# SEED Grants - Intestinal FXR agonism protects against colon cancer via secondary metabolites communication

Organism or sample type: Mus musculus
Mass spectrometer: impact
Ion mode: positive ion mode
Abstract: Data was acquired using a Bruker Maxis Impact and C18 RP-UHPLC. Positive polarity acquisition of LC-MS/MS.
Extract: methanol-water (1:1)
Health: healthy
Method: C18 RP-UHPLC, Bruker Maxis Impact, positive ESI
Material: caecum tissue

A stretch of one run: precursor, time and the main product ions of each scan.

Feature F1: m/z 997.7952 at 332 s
m/z 120.0793, 12 / 126.0554, 4 / 129.1022, 15 / 130.0643, 4 / 136.0746, 9 / 159.0904, 8 / 169.1311, 3 / 183.1489, 10 / 204.0867, 4 / 211.1455, 4 / 241.1206, 3 / 244.1633, 3 / 245.1346, 4 / 246.1271, 3 / 249.1596, 8 / 257.1302, 3 / 259.1064, 3 / 277.1531, 6 / 312.1912, 5 / 549.8384, 4 / 614.1813, 9 / 616.1753, 100 / 617.1801, 40 / 618.1829, 5 / 656.1708, 8 / 707.3619, 4 / 715.6362, 3 / 849.8743, 3 / 928.7507, 5 / 929.2506, 4

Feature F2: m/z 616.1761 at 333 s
m/z 498.1502, 3 / 555.1666, 3 / 557.1626, 46 / 558.1659, 16 / 559.1681, 3 / 614.1804, 6 / 616.1755, 100

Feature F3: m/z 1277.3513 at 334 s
m/z 498.1505, 5 / 571.1785, 18 / 572.1837, 11 / 597.1562, 4 / 613.1755, 5 / 615.1688, 100 / 616.1751, 59 / 617.1778, 16 / 1229.3522, 5 / 1230.3499, 6 / 1231.3458, 66 / 1232.3480, 50 / 1233.3496, 23 / 1234.3478, 4

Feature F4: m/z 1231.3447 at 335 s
m/z 498.1528, 5 / 571.1770, 27 / 572.1808, 10 / 597.1597, 4 / 613.1733, 8 / 615.1679, 100 / 616.1730, 55 / 617.1746, 18 / 618.1730, 4 / 1229.3442, 5 / 1231.3448, 48

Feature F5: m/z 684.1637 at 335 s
m/z 120.0826, 7 / 130.0891, 5 / 245.1293, 7 / 333.2059, 10 / 377.2213, 5 / 492.2854, 5 / 498.1432, 11 / 499.1566, 10 / 519.1473, 8 / 521.1388, 68 / 522.1426, 33 / 535.1525, 5 / 536.1647, 6 / 539.1499, 11 / 550.1868, 6 / 573.2778, 7 / 579.1470, 13 / 580.1482, 7 / 592.1892, 8 / 593.1689, 7 / 594.1663, 63 / 595.1759, 11 / 596.1652, 5 / 612.1767, 7 / 612.2465, 6 / 622.0250, 29 / 623.0206, 6 / 626.1578, 12 / 627.1622, 10 / 627.3224, 5 / 638.1664, 26 / 639.1545, 10 / 654.1727, 5 / 656.1685, 100 / 657.1739, 37 / 658.1773, 9

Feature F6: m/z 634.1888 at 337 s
m/z 129.1024, 4 / 335.2139, 3 / 355.2566, 3 / 498.1487, 3 / 557.1620, 19 / 558.1694, 9 / 559.7562, 3 / 600.3079, 4 / 614.1783, 4 / 614.2114, 4 / 616.1763, 100 / 617.1774, 42 / 618.1853, 18 / 634.1907, 5

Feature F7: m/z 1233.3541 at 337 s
m/z 86.0977, 9 / 120.0820, 14 / 126.0567, 15 / 129.1038, 13 / 136.0772, 8 / 138.0569, 6 / 159.0915, 7 / 188.1045, 6 / 201.1225, 10 / 204.0839, 8 / 242.1507, 7 / 288.1404, 6 / 314.1211, 7 / 347.1187, 5 / 358.1905, 6 / 369.2032, 7 / 372.1480, 6 / 373.2047, 6 / 425.7335, 6 / 498.1516, 10 / 507.2288, 9 / 546.9445, 5 / 570.2544, 7 / 571.1784, 18 / 572.1886, 17 / 585.3234, 6 / 613.1705, 6 / 615.1671, 100 / 616.1743, 64 / 617.1824, 22 / 618.1763, 9 / 797.2344, 5 / 1121.6052, 9 / 1230.3344, 9 / 1231.3479, 52 / 1233.3564, 31

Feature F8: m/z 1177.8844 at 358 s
m/z 339.2669, 6 / 357.2778, 100 / 358.2812, 25 / 359.2845, 3 / 375.2880, 16 / 376.2911, 3 / 785.5911, 12 / 786.5947, 5

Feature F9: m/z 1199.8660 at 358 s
m/z 413.2656, 31 / 414.2684, 9 / 415.2809, 100 / 416.2845, 25 / 417.2868, 3 / 433.2917, 26 / 434.2942, 7 / 807.5719, 16 / 808.5759, 8

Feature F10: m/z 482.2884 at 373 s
m/z 86.1018, 6 / 103.0587, 6 / 104.1038, 8 / 143.0826, 6 / 145.0473, 6 / 149.0985, 23 / 177.0892, 5 / 184.0734, 100 / 193.1565, 6 / 199.1538, 5 / 207.0768, 6 / 213.1211, 6 / 217.1516, 6 / 245.0372, 6 / 256.1212, 5 / 258.1152, 6 / 264.2384, 5 / 285.2436, 5 / 292.3021, 5 / 299.2661, 7 / 299.3231, 5 / 314.1394, 6 / 330.3800, 5 / 342.1956, 6 / 357.1738, 9 / 359.1045, 8 / 411.3194, 5 / 424.2037, 6 / 428.3134, 6 / 445.3101, 9 / 449.0898, 5 / 464.2776, 6 / 466.3515, 5 / 474.2721, 5 / 480.2732, 5 / 482.2910, 19

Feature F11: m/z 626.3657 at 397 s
m/z 109.0291, 8 / 142.0258, 8 / 207.0027, 13 / 225.0137, 4 / 243.0267, 12 / 268.0573, 8 / 286.0681, 36 / 292.2979, 100 / 293.3010, 16 / 310.3115, 14 / 390.2763, 13 / 391.2752, 4 / 477.9874, 3 / 478.9911, 4 / 516.3157, 5 / 534.3170, 34 / 535.3212, 9 / 541.0125, 7 / 542.0111, 4 / 559.0209, 3 / 608.3563, 4 / 622.0320, 4 / 623.0321, 95 / 624.0320, 29 / 626.3674, 9

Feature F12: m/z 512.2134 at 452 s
m/z 95.0840, 3 / 109.0997, 3 / 121.1015, 3 / 123.1140, 4 / 137.1298, 3 / 139.0764, 3 / 155.0058, 2 / 173.0981, 2 / 179.1040, 2 / 183.0008, 2 / 183.0308, 3 / 187.1079, 3 / 188.0684, 3 / 190.0077, 2 / 191.0007, 3 / 200.0327, 3 / 201.0527, 3 / 203.1339, 2 / 204.0822, 3 / 211.0011, 2 / 211.1156, 3 / 221.1590, 2 / 238.0434, 3 / 239.2017, 2 / 251.1289, 3 / 262.2490, 2 / 280.0778, 3 / 281.1107, 3 / 291.2321, 4 / 303.2267, 3 / 341.3029, 22 / 372.1397, 2 / 391.1489, 7 / 395.7436, 3 / 475.3605, 2 / 512.2112, 100

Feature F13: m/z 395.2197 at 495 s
m/z 116.9812, 12 / 131.0004, 18 / 134.9952, 15 / 140.9849, 12 / 143.0005, 23 / 145.0141, 23 / 146.9955, 12 / 148.9626, 39 / 149.0103, 26 / 150.9546, 17 / 153.0213, 22 / 156.9789, 22 / 158.9714, 12 / 158.9933, 21 / 161.0115, 25 / 167.0353, 24 / 170.9927, 29 / 171.0296, 16 / 172.9915, 15 / 173.0107, 39 / 174.9895, 100 / 176.9856, 52 / 177.0061, 32 / 181.0505, 17 / 185.0094, 39 / 187.0047, 13 / 189.0053, 91 / 190.9992, 25 / 191.0222, 23 / 193.0172, 12 / 195.0670, 13 / 199.0248, 25 / 203.0216, 26 / 205.0144, 13 / 213.0425, 21 / 367.1967, 34

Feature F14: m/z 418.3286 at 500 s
m/z 97.0637, 11 / 109.1015, 7 / 119.0848, 6 / 140.9974, 4 / 142.9994, 7 / 147.1183, 7 / 154.0853, 7 / 157.0155, 5 / 160.0415, 5 / 161.0962, 6 / 163.1060, 5 / 166.9847, 5 / 169.0314, 4 / 173.8722, 5 / 174.9921, 9 / 181.1096, 4 / 182.0445, 7 / 191.1066, 6 / 199.0267, 6 / 209.0822, 5 / 211.0956, 5 / 213.1317, 6 / 215.0421, 5 / 215.1634, 5 / 219.0700, 5 / 225.0179, 6 / 227.1402, 6 / 244.0679, 5 / 250.1039, 5 / 259.0663, 4 / 274.0807, 6 / 313.1891, 8 / 371.2372, 5 / 377.1801, 5 / 385.3089, 5 / 418.3258, 100

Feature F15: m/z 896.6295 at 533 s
m/z 104.1078, 3 / 136.0775, 3 / 143.1035, 4 / 149.1324, 3 / 252.2699, 4 / 264.2685, 17 / 265.2512, 8 / 272.2596, 7 / 282.2802, 36 / 283.2859, 7 / 300.2451, 3 / 300.2856, 13 / 301.3418, 3 / 307.1197, 3 / 307.1532, 4 / 314.2690, 5 / 318.2918, 5 / 381.0324, 4 / 397.2711, 3 / 404.1671, 3 / 408.2000, 4 / 502.1667, 3 / 511.4402, 3 / 516.1891, 3 / 518.4902, 4 / 536.5030, 26 / 537.5068, 8 / 554.5138, 100 / 555.5168, 41 / 556.5123, 4 / 572.5242, 57 / 573.5216, 18 / 574.5286, 8 / 598.4858, 3 / 734.5920, 3 / 744.9797, 5

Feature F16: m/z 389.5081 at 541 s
m/z 117.9713, 5 / 132.9995, 6 / 133.9746, 6 / 147.0712, 7 / 149.0237, 100 / 150.0274, 13 / 167.0179, 5 / 170.0018, 7 / 179.0685, 5 / 185.0193, 5 / 189.0087, 6 / 197.9219, 5 / 218.8887, 7 / 220.8631, 5 / 228.8661, 5 / 243.2124, 6 / 246.9232, 7 / 249.9251, 6 / 259.1682, 7 / 261.0493, 5 / 304.1073, 7 / 309.9805, 9 / 311.7711, 6 / 324.0854, 6 / 356.2686, 5 / 366.2018, 5 / 387.1957, 6

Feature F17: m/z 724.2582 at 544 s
m/z 101.0704, 13 / 667.1996, 9 / 683.2319, 100 / 684.2355, 33 / 685.2286, 49 / 686.2380, 12 / 701.2415, 3

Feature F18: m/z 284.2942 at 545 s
m/z 84.0816, 16 / 115.9645, 7 / 117.9589, 12 / 118.9613, 5 / 133.9710, 4 / 135.9686, 11 / 150.9524, 4 / 155.0173, 4 / 158.0952, 5 / 168.1699, 4 / 192.8677, 8 / 196.0877, 5 / 202.8714, 10 / 203.8593, 6 / 204.8565, 7 / 210.8834, 15 / 212.8767, 5 / 215.8845, 5 / 217.8875, 7 / 218.8816, 5 / 221.1943, 6 / 221.8652, 6 / 228.8939, 23 / 229.8695, 5 / 229.9063, 4 / 230.8883, 5 / 233.9000, 10 / 245.1278, 5 / 246.9049, 15 / 252.2803, 6 / 256.8913, 11 / 261.8016, 5 / 266.2834, 31 / 266.3167, 6 / 267.3040, 5 / 284.2920, 100

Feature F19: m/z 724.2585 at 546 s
m/z 146.8998, 7 / 149.1295, 6 / 161.0652, 7 / 161.0969, 6 / 169.9878, 9 / 178.1205, 6 / 184.0704, 17 / 208.9104, 6 / 229.9734, 8 / 241.0793, 9 / 242.1703, 8 / 263.0790, 7 / 279.2317, 7 / 305.2497, 8 / 329.2513, 7 / 341.2053, 7 / 359.0466, 12 / 398.0484, 6 / 409.1671, 6 / 486.3563, 6 / 579.2779, 6 / 603.4404, 6 / 606.7540, 6 / 667.2197, 7 / 683.2302, 100 / 684.2372, 22 / 685.1371, 7 / 685.2348, 19 / 688.2007, 6 / 689.5845, 6 / 711.2198, 7

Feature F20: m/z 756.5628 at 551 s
m/z 127.0498, 1 / 155.0170, 1 / 162.9128, 1 / 175.1492, 1 / 184.0773, 1 / 185.1356, 1 / 219.1731, 1 / 266.0606, 1 / 321.2533, 1 / 334.9926, 1 / 365.7490, 1 / 373.1301, 1 / 385.2141, 1 / 409.2621, 1 / 415.1886, 1 / 432.3538, 1 / 438.2815, 1 / 450.1518, 1 / 476.3313, 1 / 483.0967, 1 / 530.3300, 1 / 586.5156, 1 / 622.0364, 1 / 675.2882, 1 / 707.3526, 1 / 756.5597, 100

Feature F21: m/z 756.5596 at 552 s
m/z 109.0995, 3 / 147.0953, 4 / 162.9086, 4 / 165.0793, 4 / 184.0698, 14 / 194.1224, 4 / 263.2012, 4 / 264.2604, 4 / 281.1118, 4 / 308.3073, 4 / 308.8344, 4 / 322.0188, 4 / 343.0402, 4 / 361.4296, 4 / 370.9942, 3 / 372.2054, 4 / 432.2171, 4 / 439.1442, 4 / 457.3366, 5 / 501.3529, 3 / 566.5024, 4 / 579.4348, 5 / 627.4508, 3 / 633.4526, 4 / 647.1266, 3 / 756.5629, 100

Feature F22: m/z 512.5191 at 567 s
m/z 121.0894, 1 / 123.1166, 2 / 142.9395, 3 / 171.1161, 2 / 173.1302, 2 / 179.1440, 1 / 185.1297, 2 / 199.1190, 2 / 205.9110, 2 / 219.1774, 2 / 233.1540, 2 / 279.2406, 2 / 297.1319, 1 / 319.2601, 4 / 335.1371, 2 / 335.2995, 1 / 352.9148, 2 / 381.0961, 2 / 411.2736, 1 / 492.5475, 1 / 512.5185, 100

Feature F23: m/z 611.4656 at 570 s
m/z 95.0872, 12 / 108.0585, 6 / 135.1193, 8 / 143.0704, 8 / 159.9886, 5 / 165.1609, 6 / 176.1176, 6 / 205.1146, 5 / 211.0912, 7 / 219.1364, 6 / 245.0317, 5 / 246.2352, 5 / 248.1422, 6 / 264.2636, 7 / 277.2579, 7 / 283.2588, 7 / 302.2290, 8 / 303.1981, 7 / 313.1724, 6 / 317.2045, 7 / 318.2180, 6 / 319.2069, 9 / 325.3105, 6 / 339.1554, 8 / 371.2252, 7 / 375.0168, 7 / 388.2457, 7 / 408.3797, 6 / 475.2216, 7 / 553.1141, 5 / 566.9463, 6 / 573.4827, 7 / 595.4569, 11 / 609.3532, 9 / 609.4628, 6 / 611.4611, 100

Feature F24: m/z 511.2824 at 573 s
m/z 109.1011, 3 / 112.0412, 4 / 126.9807, 4 / 142.9382, 100 / 143.9360, 4 / 149.1324, 4 / 152.1217, 5 / 160.9501, 8 / 180.0997, 4 / 207.0596, 4 / 209.0590, 3 / 240.2671, 5 / 252.2300, 4 / 261.8910, 4 / 263.2525, 4 / 268.2982, 4 / 271.2567, 4 / 314.2052, 4 / 371.7845, 4 / 413.2657, 4 / 455.0507, 3 / 491.2410, 4 / 492.2389, 4

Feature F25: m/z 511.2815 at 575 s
m/z 142.9371, 100 / 160.1157, 4 / 160.9489, 10 / 161.1345, 7 / 268.8136, 3 / 277.1422, 3 / 312.3089, 3 / 347.1459, 3 / 435.2702, 3

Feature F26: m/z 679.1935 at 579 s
m/z 142.9384, 100 / 144.9343, 13 / 145.1018, 6 / 164.9211, 14 / 169.0537, 7 / 181.9515, 8 / 244.1537, 6 / 264.2706, 11 / 264.8466, 20 / 265.2913, 6 / 303.1370, 8 / 310.8508, 11 / 313.2839, 7 / 325.2781, 6 / 376.1876, 10 / 390.7344, 6 / 401.3196, 7 / 511.2761, 6 / 529.2867, 6 / 530.3006, 7 / 537.4863, 20 / 538.5198, 21 / 646.2166, 6 / 676.4454, 10 / 677.4393, 8 / 677.4787, 12

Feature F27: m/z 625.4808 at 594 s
m/z 330.2147, 6 / 393.9691, 4 / 455.9881, 5 / 475.9939, 4 / 540.0038, 14 / 541.0051, 5 / 558.0170, 5 / 559.0167, 3 / 622.0295, 100 / 623.0314, 51 / 625.4781, 7

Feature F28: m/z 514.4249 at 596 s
m/z 81.0724, 1 / 107.0837, 1 / 120.0809, 1 / 121.1039, 2 / 125.0614, 1 / 128.0711, 2 / 129.0536, 1 / 133.1051, 1 / 142.9372, 2 / 144.9375, 1 / 151.9871, 1 / 158.1037, 1 / 165.1595, 1 / 166.0889, 3 / 184.8896, 1 / 200.0196, 1 / 203.1886, 2 / 215.0934, 1 / 244.2230, 1 / 249.2677, 1 / 256.0023, 1 / 260.1083, 1 / 264.2707, 1 / 324.0317, 1 / 337.0368, 1 / 357.0832, 1 / 359.3484, 1 / 369.3506, 1 / 375.2173, 1 / 480.4026, 1 / 496.4110, 3 / 497.4054, 1 / 497.5108, 1 / 511.3917, 2 / 512.5123, 1 / 514.4247, 100

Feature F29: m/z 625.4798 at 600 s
m/z 330.2148, 4 / 475.9936, 4 / 477.9914, 4 / 540.0070, 16 / 541.0073, 5 / 558.0118, 4 / 622.0281, 100 / 623.0311, 54 / 623.4667, 3 / 625.4800, 13

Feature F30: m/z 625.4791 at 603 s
m/z 332.2285, 5 / 455.9865, 4 / 475.9888, 5 / 477.9885, 7 / 540.0048, 14 / 541.0039, 4 / 558.0191, 4 / 622.0290, 100 / 623.0311, 48 / 625.4809, 29

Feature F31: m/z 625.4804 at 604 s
m/z 259.2046, 3 / 275.1605, 6 / 309.9486, 4 / 331.9544, 4 / 332.2351, 9 / 333.2367, 4 / 393.9663, 5 / 415.9768, 3 / 475.9913, 4 / 477.9855, 5 / 478.9868, 3 / 540.0014, 14 / 541.0024, 6 / 558.0238, 3 / 622.0276, 100 / 623.0314, 53 / 623.4672, 3 / 625.4781, 47

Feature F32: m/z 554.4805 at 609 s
m/z 135.1173, 4 / 237.2193, 4 / 251.2474, 3 / 252.2716, 26 / 264.2676, 100 / 265.2691, 20 / 282.2768, 15 / 355.0624, 3 / 518.4828, 4

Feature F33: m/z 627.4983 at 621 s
m/z 117.0318, 5 / 152.0418, 5 / 155.0655, 5 / 161.1331, 5 / 187.1092, 9 / 213.0500, 5 / 219.1360, 8 / 230.2014, 6 / 230.9812, 5 / 249.1029, 5 / 259.1998, 6 / 261.1406, 5 / 264.0688, 6 / 267.1733, 5 / 270.9717, 5 / 282.8228, 6 / 297.0857, 6 / 299.0597, 7 / 303.2039, 6 / 305.1473, 5 / 306.1516, 7 / 322.2720, 4 / 330.2106, 11 / 332.2305, 7 / 333.2416, 7 / 336.8018, 6 / 355.0734, 6 / 360.0310, 5 / 362.0764, 6 / 381.1938, 4 / 437.2112, 6 / 503.2346, 5 / 590.5120, 7 / 624.0277, 7 / 625.4813, 53 / 627.4948, 100

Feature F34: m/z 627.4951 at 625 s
m/z 95.0849, 3 / 111.0434, 3 / 119.0897, 3 / 121.0638, 4 / 140.0716, 4 / 149.1339, 4 / 151.0007, 3 / 175.1522, 3 / 187.1078, 3 / 221.2289, 4 / 236.2483, 3 / 249.1446, 3 / 275.1649, 3 / 278.3012, 4 / 289.1710, 4 / 300.1575, 3 / 311.2963, 3 / 329.1473, 3 / 330.2241, 3 / 332.2275, 7 / 347.2475, 3 / 364.2193, 3 / 384.3596, 3 / 388.3715, 3 / 389.3475, 4 / 394.9606, 3 / 397.9718, 4 / 567.4459, 3 / 589.4908, 4 / 593.4611, 4 / 624.0507, 6 / 625.4824, 18 / 627.4927, 100

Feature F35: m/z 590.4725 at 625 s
m/z 149.1306, 10 / 200.0134, 9 / 203.1791, 6 / 206.8948, 6 / 233.2273, 6 / 238.1652, 10 / 241.1997, 6 / 252.9262, 6 / 255.0570, 7 / 262.2503, 7 / 264.2682, 15 / 282.2847, 17 / 284.2865, 6 / 310.3134, 6 / 334.2354, 12 / 335.2336, 6 / 348.2502, 6 / 352.2448, 6 / 355.2568, 7 / 367.1034, 6 / 407.4026, 8 / 574.4756, 7 / 590.4747, 100

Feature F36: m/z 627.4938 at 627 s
m/z 96.0897, 3 / 99.0483, 3 / 135.1154, 4 / 141.0705, 2 / 159.1141, 2 / 169.1299, 3 / 176.0759, 2 / 189.1686, 3 / 193.1198, 2 / 206.8885, 6 / 219.2068, 3 / 233.1482, 2 / 261.1469, 3 / 290.1786, 3 / 295.1541, 2 / 299.1293, 2 / 314.2474, 2 / 316.9706, 4 / 326.2050, 2 / 332.2280, 4 / 333.2487, 3 / 337.1091, 2 / 343.2748, 3 / 362.3158, 2 / 365.1611, 3 / 368.0457, 3 / 375.3232, 3 / 389.3595, 2 / 461.2955, 2 / 558.4838, 2 / 560.4963, 3 / 593.4404, 3 / 624.0195, 6 / 625.3106, 3 / 625.4750, 11 / 627.4950, 100

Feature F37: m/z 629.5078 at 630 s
m/z 135.1207, 5 / 171.0319, 3 / 233.9877, 3 / 237.1123, 3 / 261.1454, 4 / 261.1885, 4 / 263.2311, 6 / 289.1780, 3 / 289.9995, 3 / 300.0621, 3 / 317.2458, 4 / 332.2331, 5 / 334.2425, 4 / 356.0770, 5 / 484.2855, 4 / 543.3766, 3 / 560.4971, 24 / 561.5027, 9 / 627.4960, 100 / 629.5068, 54

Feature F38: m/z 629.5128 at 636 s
m/z 125.0752, 4 / 178.8989, 5 / 186.9079, 3 / 189.0087, 3 / 190.1644, 3 / 224.8773, 4 / 226.9937, 4 / 229.0639, 3 / 233.1507, 4 / 237.0382, 3 / 252.2655, 4 / 263.1285, 5 / 265.2730, 3 / 279.1596, 4 / 285.8382, 4 / 288.9304, 3 / 297.0287, 3 / 310.9989, 3 / 332.2383, 3 / 335.2524, 5 / 359.0313, 3 / 377.2310, 3 / 414.3192, 4 / 463.1169, 3 / 576.3338, 5 / 593.4527, 3 / 612.5826, 4 / 613.5201, 4 / 626.4806, 5 / 627.4910, 50 / 629.5076, 100

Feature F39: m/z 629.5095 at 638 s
m/z 95.0855, 5 / 125.0991, 6 / 158.0165, 5 / 164.9131, 4 / 175.1538, 4 / 176.0653, 4 / 187.1463, 4 / 224.0641, 4 / 231.0662, 6 / 261.0692, 4 / 264.2729, 5 / 265.2722, 7 / 282.2720, 4 / 285.0099, 4 / 298.9874, 4 / 304.0279, 4 / 358.3358, 5 / 398.9704, 4 / 452.0664, 4 / 510.4479, 4 / 627.3681, 5 / 627.4965, 43 / 629.5105, 100

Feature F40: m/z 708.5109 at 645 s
m/z 123.0823, 3 / 134.0155, 3 / 158.0223, 5 / 248.8641, 4 / 286.9986, 3 / 383.1208, 4 / 384.1547, 3 / 421.2487, 3 / 424.9820, 4 / 439.2049, 12 / 495.2662, 100 / 496.2632, 23 / 551.3260, 99 / 551.5264, 4 / 552.3296, 41 / 583.0021, 4 / 607.3914, 81 / 608.3885, 33 / 609.3929, 10 / 648.4877, 4 / 652.0760, 4 / 663.4484, 49 / 663.5853, 6 / 664.4622, 26 / 665.4701, 7 / 666.4608, 3
